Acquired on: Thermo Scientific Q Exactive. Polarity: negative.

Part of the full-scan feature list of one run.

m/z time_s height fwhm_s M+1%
244.975 669 7.8e5 7 -
194.965 669 2.0e5 24 -
130.041 669 2.1e5 7 -
131.044 670 5.8e5 11 -
125.900 670 4.5e5 1 -
174.038 670 2.7e5 41 -
89.024 670 1.5e6 5 -
91.031 670 9.9e5 5 -
115.040 670 6.7e5 2 -
116.031 670 4.5e5 1 -
125.900 671 4.9e5 2 -
106.041 671 5.1e5 2 -
118.082 671 2.4e5 2 -
381.135 672 3.1e5 28 -
247.945 672 3.0e5 17 -
165.040 672 9.0e5 41 -
185.171 672 4.0e5 4 -
116.973 672 3.2e5 6 -
245.242 672 2.0e5 4 -
147.030 673 1.1e6 5 -
273.053 673 4.3e5 8 -
207.081 673 2.3e5 8 -
184.980 673 6.5e5 8 -
244.951 673 3.3e5 8 -
191.020 673 3.3e5 47 -
225.055 673 2.4e5 31 -
153.059 673 2.1e5 3 -
115.040 673 7.0e5 3 -
219.047 673 2.1e5 31 -
437.154 674 1.1e6 8 -
75.009 674 8.2e5 3 -
253.067 674 2.4e5 9 -
187.061 674 2.3e5 10 -
87.027 674 3.8e5 11 -
459.136 674 3.1e5 7 -
117.929 674 2.8e5 33 -
87.009 675 6.2e5 5 -
128.072 675 4.0e5 32 -
147.030 675 1.1e6 4 -
158.939 675 2.8e5 34 -
